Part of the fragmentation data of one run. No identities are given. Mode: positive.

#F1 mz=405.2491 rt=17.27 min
135.0663 = 3
219.1236 = 3
220.1076 = 2
247.1184 = 1
274.1676 = 2
291.1938 = 20
303.1812 = 100
321.1916 = 10
375.2511 = 58
405.2492 = 3

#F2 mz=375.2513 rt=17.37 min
190.1097 = 1
207.1362 = 3
208.1204 = 1
234.1235 = 1
259.1440 = 5
274.1674 = 9
291.1939 = 98
292.1777 = 2
317.1733 = 2
317.2230 = 1
318.1811 = 8
331.2378 = 1
332.2327 = 3
375.2510 = 100

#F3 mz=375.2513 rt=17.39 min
217.1115 = 3
232.1833 = 3
253.2207 = 1
259.1786 = 33
274.1984 = 72
275.1514 = 4
290.3641 = 4
291.2384 = 100
292.1959 = 8
301.2677 = 4
317.2961 = 17
318.2463 = 18
319.2115 = 3
330.2744 = 2
331.3113 = 8
332.3689 = 2
333.3041 = 2
357.2766 = 10
358.2649 = 3
360.4119 = 1

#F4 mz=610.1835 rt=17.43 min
149.0446 = 16
167.0552 = 5
184.0730 = 2
221.0838 = 25
225.0424 = 3
227.2000 = 2
239.0944 = 16
266.9982 = 4
281.0508 = 12
285.0092 = 27
299.0614 = 21
326.9654 = 1
344.9760 = 4
355.0693 = 100
371.1012 = 1
373.0807 = 2
400.9841 = 11
415.0359 = 10
418.9945 = 8
489.0555 = 2

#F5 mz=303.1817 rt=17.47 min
127.1471 = 2
135.1524 = 9
139.1283 = 3
149.1425 = 6
163.1783 = 5
175.0667 = 2
176.1048 = 2
177.2260 = 4
179.2155 = 5
180.1228 = 2
187.1624 = 3
189.1824 = 2
191.1266 = 3
193.2279 = 3
201.2134 = 7
203.1989 = 5
205.2277 = 3
215.2445 = 10
217.2251 = 5
219.1668 = 35
220.1454 = 13
229.2344 = 7
231.2494 = 3
233.2426 = 12
242.2547 = 2
243.2217 = 6
245.2333 = 7
247.1585 = 35
259.2266 = 8
261.3058 = 9
267.3269 = 4
268.2337 = 2
275.3074 = 6
285.2554 = 100
286.1651 = 3
301.2472 = 2

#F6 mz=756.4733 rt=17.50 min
199.0565 = 2
227.1466 = 100
227.9944 = 2
279.0616 = 2
363.2676 = 3
371.2855 = 4
372.1619 = 5
373.2615 = 3
385.4641 = 2
387.3212 = 4
425.3054 = 2
453.2588 = 3
454.4396 = 3
455.4265 = 4
487.2993 = 14
531.4863 = 4
549.6180 = 2
575.3812 = 2
648.5825 = 2
651.4276 = 3
655.3306 = 2
656.7899 = 12
657.5626 = 7
682.7598 = 2
693.6027 = 2
696.5996 = 3
697.5824 = 3
698.6542 = 3
709.7029 = 3
710.7588 = 2
721.6183 = 3
724.7092 = 3
725.6176 = 3
739.3647 = 85
740.3351 = 4
747.8585 = 7

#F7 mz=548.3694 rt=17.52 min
147.0193 = 2
165.0463 = 7
166.0320 = 4
167.0529 = 2
191.0662 = 4
192.0476 = 2
209.0469 = 7
210.0708 = 7
211.1065 = 2
235.1290 = 17
236.0826 = 13
237.0863 = 6
253.1411 = 4
254.1291 = 4
255.1425 = 3
277.2109 = 12
278.2404 = 19
279.2139 = 10
280.1579 = 4
281.1886 = 2
297.1469 = 2
298.1858 = 2
321.2869 = 6
322.2932 = 9
323.2327 = 7
324.2202 = 1
329.3125 = 2
386.2352 = 1
417.2800 = 35
418.2479 = 100
419.2407 = 66
435.4474 = 3
436.4205 = 2
505.3157 = 12
530.3852 = 55
531.4208 = 59

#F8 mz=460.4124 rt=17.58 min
140.0864 = 9
209.1729 = 1
269.2668 = 1
283.3289 = 2
285.2786 = 1
286.2426 = 2
301.1733 = 1
321.3235 = 26
322.3062 = 3
339.2414 = 3
341.3973 = 2
347.3117 = 9
348.3310 = 100
349.2742 = 7
373.3056 = 2
375.2701 = 2
376.1147 = 1
386.8652 = 2
389.3036 = 1
397.1741 = 2
400.2767 = 5
401.4246 = 2
402.3945 = 3
403.2706 = 19
404.2839 = 82
405.2232 = 3
407.3518 = 2
415.2829 = 3
417.3964 = 2
424.7607 = 1
425.4353 = 3
428.2889 = 4
442.3416 = 17
443.4253 = 21
445.3977 = 3
451.8544 = 2

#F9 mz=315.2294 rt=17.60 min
123.1347 = 4
133.1464 = 5
149.1275 = 16
165.1240 = 9
175.0718 = 13
177.2101 = 6
187.2114 = 5
189.1614 = 9
193.1293 = 4
195.1995 = 14
201.2584 = 5
203.1167 = 6
205.1944 = 5
209.1065 = 12
211.1813 = 8
215.0653 = 5
217.1950 = 11
227.1455 = 6
229.2817 = 7
231.1480 = 19
237.0764 = 5
241.2363 = 7
243.2743 = 6
245.2549 = 70
255.2654 = 8
257.2549 = 12
259.2891 = 19
269.2220 = 11
271.2267 = 8
273.2433 = 11
283.2595 = 6
287.3310 = 14
297.2822 = 100
298.3129 = 37
299.1039 = 4
306.8522 = 8

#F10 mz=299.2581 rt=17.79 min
115.0957 = 3
135.1714 = 26
140.1774 = 3
141.1544 = 3
149.1083 = 5
151.1508 = 2
169.1269 = 4
171.0683 = 5
183.1314 = 3
185.2182 = 5
197.1784 = 5
198.1960 = 4
199.0779 = 4
211.1573 = 4
212.1719 = 3
215.1149 = 9
217.0591 = 4
225.1735 = 6
229.1383 = 3
233.2894 = 4
239.1992 = 7
241.2643 = 3
243.1920 = 9
245.2847 = 5
246.2950 = 6
253.2563 = 11
257.2945 = 6
263.2689 = 13
264.2238 = 33
265.2603 = 3
270.2742 = 3
271.2950 = 39
279.8717 = 3
281.2177 = 100
282.2235 = 71
282.8329 = 3

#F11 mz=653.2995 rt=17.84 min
523.2900 = 1
541.2886 = 17
551.3560 = 1
569.2974 = 1
579.3194 = 14
581.3334 = 5
593.4283 = 1
595.3691 = 1
597.3215 = 100
598.2703 = 3
607.4614 = 1
635.3660 = 26
636.4202 = 2
644.4886 = 2
645.0929 = 1

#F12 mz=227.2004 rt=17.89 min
95.1012 = 3
107.1153 = 2
111.0861 = 2
121.0807 = 2
123.1176 = 2
137.1717 = 2
139.1665 = 3
153.1372 = 4
157.1483 = 1
165.1848 = 8
165.9716 = 2
169.1226 = 32
191.2004 = 40
195.1909 = 2
209.1862 = 100
210.1063 = 11
210.8874 = 2
224.2131 = 1
225.1027 = 1

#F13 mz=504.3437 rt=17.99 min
103.0388 = 100
104.0422 = 27
105.0428 = 13
106.8885 = 1
108.0444 = 3
121.0644 = 11
122.0677 = 5
129.8866 = 1
133.0858 = 2
147.0647 = 5
147.0799 = 3
148.0837 = 2
160.0444 = 1
165.0904 = 12
166.0940 = 7
167.0956 = 3
206.8433 = 1
209.1169 = 7
210.1204 = 8
211.1218 = 4
218.8628 = 1
233.1896 = 4
234.1929 = 4
235.1162 = 2
235.1954 = 3
236.1198 = 3
237.1218 = 3
277.2156 = 6
278.2192 = 8
279.2227 = 8
323.2433 = 1
329.6585 = 1
354.1894 = 2
374.1889 = 7
375.1898 = 11
428.4358 = 1

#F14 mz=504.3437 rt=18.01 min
103.0478 = 2
104.0766 = 1
121.1382 = 1
165.0880 = 2
166.1341 = 2
191.1626 = 1
209.1180 = 8
210.2175 = 5
211.2277 = 2
235.1423 = 6
236.1082 = 5
237.1729 = 3
253.2090 = 2
254.2303 = 2
255.2753 = 1
277.3484 = 2
278.2887 = 2
279.2381 = 4
280.1884 = 2
281.1779 = 2
297.1734 = 2
298.2838 = 2
299.2827 = 1
321.3478 = 3
322.3460 = 4
323.2767 = 3
362.3955 = 1
363.4106 = 4
373.2706 = 38
374.2553 = 100
375.2498 = 94
486.4207 = 28
487.3945 = 53
488.3519 = 1

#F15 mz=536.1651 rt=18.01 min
147.0653 = 4
149.0446 = 64
167.0551 = 19
221.0836 = 11
223.0632 = 9
225.0424 = 9
239.0936 = 7
281.0507 = 60
283.0302 = 2
285.0085 = 1
299.0612 = 100
324.9868 = 1
326.9650 = 8
341.0170 = 7
344.9756 = 34
355.0695 = 3
359.0280 = 14
399.0058 = 1
415.0357 = 17

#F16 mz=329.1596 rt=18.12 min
123.0892 = 4
125.0488 = 5
151.1825 = 6
165.0607 = 5
169.1636 = 9
171.0481 = 4
179.1756 = 4
183.1721 = 6
187.0881 = 53
189.1983 = 4
191.1481 = 9
207.1640 = 16
212.9868 = 15
216.9315 = 20
229.1915 = 7
233.1413 = 4
237.2288 = 5
243.1237 = 4
245.1511 = 14
251.0116 = 34
252.9957 = 42
255.1808 = 11
257.1856 = 4
259.1698 = 6
268.3237 = 51
269.2221 = 64
270.2973 = 4
271.1760 = 6
273.0447 = 90
283.2546 = 15
287.2080 = 9
293.2409 = 7
297.1417 = 7
301.2085 = 11
311.2040 = 100
312.2163 = 13

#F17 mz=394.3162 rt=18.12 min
92.0082 = 3
95.0855 = 8
106.8867 = 4
109.1009 = 10
110.0708 = 7
123.0794 = 4
123.1165 = 7
133.0855 = 8
140.1061 = 5
140.1436 = 5
146.8267 = 3
149.0591 = 9
150.0618 = 5
151.0955 = 7
155.0097 = 11
156.0764 = 18
163.1122 = 6
164.1063 = 7
222.1469 = 5
226.1180 = 6
227.1995 = 6
259.8245 = 4
282.1749 = 4
308.1991 = 5
309.2026 = 9
310.1760 = 100
310.2432 = 3
321.1719 = 10
338.1917 = 5
348.3119 = 3
376.2787 = 19
377.2586 = 6

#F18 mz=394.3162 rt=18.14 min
155.0765 = 1
227.2150 = 1
240.2815 = 1
272.1630 = 1
310.2392 = 2
320.3247 = 1
334.1723 = 1
336.3369 = 2
348.2851 = 1
358.2161 = 2
362.3211 = 2
376.3213 = 29
377.3029 = 100
378.2495 = 2
394.3197 = 24

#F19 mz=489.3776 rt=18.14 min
105.0697 = 5
140.1067 = 23
140.1420 = 1
149.0592 = 2
205.1219 = 2
223.1295 = 17
233.1166 = 3
249.1452 = 1
305.2078 = 3
335.2549 = 13
362.2290 = 3
377.2529 = 92
417.3327 = 3
474.3540 = 3
489.3775 = 100

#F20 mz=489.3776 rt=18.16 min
140.1596 = 1
223.2458 = 2
233.1148 = 7
305.3117 = 1
335.3249 = 7
362.3519 = 2
369.2926 = 1
377.3116 = 100
378.2301 = 6
383.3011 = 1
401.1854 = 2
417.4454 = 3
429.3573 = 3
431.3588 = 2
443.3463 = 2
453.4442 = 1
454.4006 = 1
457.3678 = 2
471.3865 = 18
472.3879 = 16
474.4138 = 4
480.6922 = 2

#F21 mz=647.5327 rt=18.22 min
140.0565 = 4
396.3210 = 3
438.5302 = 2
460.4832 = 4
461.5011 = 1
462.4109 = 1
486.4942 = 1
488.5395 = 1
508.4555 = 61
509.4539 = 2
517.4953 = 2
526.5401 = 10
534.5505 = 4
535.4729 = 100
536.4722 = 3
546.8042 = 2
547.5223 = 11
562.3913 = 2
573.5727 = 1
576.3403 = 1
589.4523 = 2
600.5796 = 31
617.6576 = 1
629.5607 = 15
630.5152 = 5
638.7471 = 2

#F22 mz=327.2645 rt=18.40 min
94.0651 = 9
95.0855 = 3
96.0806 = 8
98.9840 = 7
109.0761 = 3
111.0915 = 7
112.0755 = 3
113.0708 = 5
114.0911 = 8
123.1044 = 3
124.1117 = 3
127.1115 = 3
127.1229 = 4
134.0961 = 2
135.0802 = 5
136.1119 = 7
137.1071 = 18
138.0909 = 4
140.1432 = 11
149.0596 = 4
151.1227 = 17
152.1305 = 5
153.1380 = 7
154.1223 = 22
155.1175 = 19
169.1332 = 100
170.1408 = 5
205.1217 = 11
214.1796 = 16
214.2156 = 4
225.1452 = 7
233.0353 = 3
267.1922 = 6
284.2943 = 18
285.2976 = 18
309.1480 = 3

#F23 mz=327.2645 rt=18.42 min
94.1284 = 2
113.0730 = 2
123.1633 = 2
133.1227 = 1
136.1470 = 2
137.0931 = 2
138.1158 = 2
140.1413 = 1
151.1089 = 4
169.1167 = 100
169.7994 = 10
205.1353 = 6
214.1916 = 14
215.0776 = 1
225.1475 = 4
251.0169 = 8
253.1647 = 1
267.2060 = 3
271.2440 = 2
285.3294 = 3
295.2987 = 2
299.2947 = 1
309.2614 = 17
310.3000 = 1

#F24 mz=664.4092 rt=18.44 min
156.9827 = 27
229.0658 = 4
271.0279 = 24
343.2239 = 1
385.2788 = 2
403.3136 = 1
459.2778 = 1
501.3816 = 2
524.5926 = 2
525.4674 = 1
551.4819 = 7
552.4410 = 5
558.6320 = 1
573.3817 = 4
600.6696 = 1
607.5430 = 3
608.5012 = 23
613.8303 = 5
615.3604 = 100
616.1280 = 5
629.4829 = 1
631.6288 = 2
632.6607 = 2
646.5535 = 4
647.5068 = 9

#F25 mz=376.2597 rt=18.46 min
209.1823 = 4
247.3073 = 4
264.1772 = 5
274.3445 = 5
292.3077 = 5
293.2845 = 25
299.2806 = 6
300.3032 = 4
302.3044 = 5
313.2767 = 6
316.3842 = 8
318.3913 = 5
320.2969 = 4
330.2850 = 11
331.3420 = 6
332.2258 = 6
334.2928 = 6
340.2772 = 6
341.2385 = 15
348.2995 = 12
358.3147 = 100
359.3582 = 38

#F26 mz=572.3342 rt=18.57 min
184.0316 = 100
184.8541 = 3
255.2953 = 4
256.3016 = 2
485.4660 = 1
512.3521 = 2
514.4059 = 2
526.4755 = 1
537.5157 = 2
540.1959 = 1
553.6174 = 2
554.4675 = 9
555.4971 = 9
563.2469 = 14
564.0940 = 14

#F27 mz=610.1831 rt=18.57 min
91.0574 = 1
147.0657 = 3
149.0446 = 49
167.0551 = 14
184.0729 = 2
221.0838 = 54
223.0629 = 1
225.0423 = 8
227.1990 = 2
239.0944 = 32
266.9985 = 13
268.9778 = 3
281.0507 = 30
285.0092 = 98
299.0613 = 50
326.9647 = 4
339.0375 = 3
341.0164 = 2
344.9757 = 16
355.0692 = 100
359.0280 = 3
373.0787 = 1
400.9841 = 26
415.0360 = 10
418.9949 = 17

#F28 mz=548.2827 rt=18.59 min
99.0438 = 4
103.0389 = 21
104.0424 = 3
120.9661 = 3
121.0646 = 3
131.0704 = 2
133.0858 = 23
134.0888 = 2
147.0644 = 2
155.0701 = 3
164.0088 = 5
165.0909 = 6
166.0944 = 3
173.0803 = 2
177.1116 = 6
184.0730 = 100
210.1201 = 3
234.1911 = 2
255.2313 = 79
277.2144 = 2
278.2208 = 3
281.1949 = 2
291.2312 = 2
292.2335 = 2
349.2585 = 9
350.2614 = 3
385.2719 = 5
393.3206 = 6
394.3286 = 4
407.2541 = 6
435.3199 = 4
436.3267 = 16
461.3824 = 13
462.3858 = 14
487.2200 = 5
505.2317 = 32

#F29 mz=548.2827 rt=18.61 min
184.0135 = 12
255.2953 = 23
281.2290 = 4
282.2612 = 1
349.2831 = 8
350.2675 = 2
379.4109 = 1
393.3666 = 7
394.3886 = 3
405.2907 = 2
417.3734 = 4
418.3519 = 4
419.3309 = 3
425.3977 = 1
435.3078 = 16
436.3873 = 32
437.2545 = 1
460.7178 = 2
461.4546 = 25
462.4749 = 15
474.4171 = 2
485.4132 = 1
487.0972 = 8
488.2857 = 2
489.3249 = 4
490.4610 = 2
505.4346 = 9
513.4575 = 2
516.4484 = 2
518.5167 = 2
529.5790 = 6
530.4478 = 64
531.4345 = 53
532.1417 = 2
539.9160 = 100
540.6891 = 3

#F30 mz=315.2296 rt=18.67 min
89.0741 = 4
117.1208 = 5
133.1198 = 10
148.9988 = 5
165.0891 = 16
173.1139 = 2
177.0976 = 5
187.1528 = 2
189.1887 = 2
193.1460 = 3
195.1257 = 3
203.1384 = 3
209.1554 = 22
215.1504 = 3
217.2108 = 4
225.2064 = 3
227.1892 = 6
231.1010 = 6
233.1892 = 9
241.1836 = 4
243.1638 = 2
245.2756 = 5
253.2203 = 2
255.1036 = 3
257.2529 = 4
259.2337 = 6
269.2186 = 4
271.2224 = 5
272.2959 = 3
273.2940 = 3
279.2341 = 4
287.2295 = 5
296.3652 = 4
297.2406 = 31
298.1826 = 5
315.2340 = 100

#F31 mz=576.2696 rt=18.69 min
93.0701 = 1
95.0854 = 1
103.0390 = 2
105.0699 = 1
120.9660 = 53
133.0860 = 3
133.1009 = 1
145.9975 = 4
164.0081 = 58
165.0914 = 1
176.9917 = 2
184.0733 = 1
204.9867 = 2
222.9977 = 5
233.1901 = 1
277.2152 = 2
413.2679 = 40
435.2501 = 100
453.2602 = 3
487.2209 = 34
533.2263 = 42
576.2626 = 3

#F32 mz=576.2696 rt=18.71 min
163.9401 = 3
435.2607 = 15
453.3029 = 2
487.3243 = 3
518.4730 = 1
530.3052 = 7
531.8760 = 1
533.2718 = 100
534.2601 = 5
557.5222 = 1
558.4340 = 3
559.4271 = 11

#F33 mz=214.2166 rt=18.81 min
95.8657 = 2
110.1078 = 5
116.0427 = 3
121.1359 = 2
128.1719 = 3
141.0061 = 2
141.9164 = 3
154.1151 = 13
155.1876 = 3
157.9630 = 100
163.1755 = 3
168.1769 = 8
172.1513 = 14
173.1600 = 7
179.0969 = 25
182.1504 = 7
186.2416 = 16
196.1976 = 43
197.2039 = 30

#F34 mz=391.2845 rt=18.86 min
113.1282 = 14
133.0512 = 6
148.9737 = 50
151.1045 = 2
153.1272 = 3
161.1402 = 2
163.0673 = 2
167.0162 = 8
177.1075 = 4
195.0975 = 26
237.2083 = 5
241.2133 = 3
245.2213 = 2
251.2085 = 2
261.1370 = 14
269.2623 = 2
279.0681 = 49
285.3167 = 10
289.2005 = 3
306.2371 = 3
307.2397 = 10
308.3373 = 2
317.3245 = 3
319.2111 = 2
329.3062 = 3
331.3067 = 5
333.3099 = 13
335.2175 = 10
345.2957 = 11
347.3774 = 3
349.2652 = 3
355.3467 = 7
359.3236 = 3
363.3421 = 3
373.2871 = 100
374.1965 = 7

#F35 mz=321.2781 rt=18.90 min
109.1366 = 4
123.1617 = 7
137.1435 = 3
149.1823 = 8
151.1260 = 8
153.1986 = 3
155.1994 = 2
165.1563 = 6
167.1785 = 2
173.2234 = 2
175.1918 = 2
177.2175 = 6
179.1810 = 5
183.2083 = 3
191.1956 = 2
193.1164 = 4
195.1089 = 6
197.2239 = 2
199.1951 = 2
201.2224 = 2
209.1674 = 100
217.2359 = 2
219.2141 = 4
225.0347 = 2
233.2944 = 3
237.1889 = 4
245.2607 = 4
247.2873 = 3
248.9621 = 2
251.2209 = 4
261.2833 = 5
262.2717 = 2
265.2605 = 10
279.3095 = 6
303.3028 = 99
304.2545 = 5

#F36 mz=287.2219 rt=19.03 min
95.0855 = 5
97.0048 = 4
109.1012 = 8
121.1010 = 5
123.1168 = 8
124.9996 = 3
125.0960 = 3
135.0803 = 15
135.1166 = 4
137.1321 = 4
149.0595 = 12
149.0959 = 8
160.9764 = 3
161.0955 = 5
161.1321 = 4
163.1114 = 4
163.1480 = 4
175.1115 = 12
177.0673 = 100
177.1634 = 4
189.1270 = 11
189.1635 = 5
201.1637 = 6
203.1062 = 6
203.1426 = 16
203.1795 = 3
215.1791 = 7
217.1219 = 6
217.1586 = 8
224.9646 = 4
231.1387 = 4
231.1738 = 15
245.1901 = 4
269.1531 = 4
269.1899 = 10
269.2262 = 13

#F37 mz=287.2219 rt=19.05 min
109.0609 = 5
123.1338 = 2
125.1177 = 2
127.1335 = 4
135.0879 = 8
145.1332 = 2
149.1455 = 18
159.1766 = 2
161.0746 = 6
163.1294 = 14
165.1760 = 14
171.2238 = 3
173.1656 = 2
175.0975 = 8
177.1215 = 23
185.1401 = 3
187.1899 = 4
189.1744 = 9
191.1560 = 6
199.1252 = 3
201.2105 = 8
203.1248 = 24
205.2291 = 4
213.2704 = 6
215.2310 = 10
217.2086 = 18
227.2513 = 8
229.2102 = 7
231.1839 = 31
241.2767 = 5
245.2550 = 13
251.1776 = 5
255.2989 = 17
259.2621 = 5
269.1725 = 100
270.1268 = 8

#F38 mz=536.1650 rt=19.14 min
147.0654 = 4
149.0445 = 64
167.0551 = 19
184.0728 = 1
221.0836 = 11
223.0631 = 9
225.0424 = 8
239.0940 = 8
281.0506 = 61
283.0299 = 2
299.0612 = 100
324.9857 = 1
326.9649 = 7
341.0171 = 8
344.9756 = 32
355.0686 = 2
359.0279 = 15
415.0356 = 19

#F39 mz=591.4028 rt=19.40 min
221.1100 = 1
223.1585 = 1
255.1443 = 2
329.3127 = 1
383.2613 = 1
419.3684 = 2
420.4850 = 1
441.2913 = 1
462.1031 = 2
473.5269 = 2
477.4042 = 1
478.4770 = 6
479.5429 = 4
484.6571 = 1
503.4236 = 1
504.4934 = 1
506.2812 = 1
507.3945 = 1
517.6100 = 2
530.7139 = 2
531.4867 = 3
533.3915 = 100
534.2970 = 2
544.4992 = 1
545.4216 = 1
546.4459 = 1
547.4698 = 3
548.4063 = 1
549.6416 = 1
555.5125 = 2
559.4203 = 2
561.4532 = 1
573.5392 = 16
574.4855 = 45
575.3509 = 2
583.0140 = 3

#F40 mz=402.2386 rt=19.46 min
254.2981 = 4
280.2753 = 4
318.2039 = 100
319.2069 = 9
343.3355 = 5
344.2815 = 7
357.3377 = 6
365.4027 = 7
366.4252 = 5
367.3772 = 14
370.2924 = 4
374.3785 = 10
384.3658 = 49
385.2752 = 42

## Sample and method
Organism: Homo sapiens
Acquired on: LTQ Orbitrap Velos
Preparation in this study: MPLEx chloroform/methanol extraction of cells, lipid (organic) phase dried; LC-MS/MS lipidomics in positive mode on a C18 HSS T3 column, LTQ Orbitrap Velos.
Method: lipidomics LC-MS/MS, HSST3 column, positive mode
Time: 24 h
Treatment: mock infection (control)
Material: primary lung fibroblasts
Project: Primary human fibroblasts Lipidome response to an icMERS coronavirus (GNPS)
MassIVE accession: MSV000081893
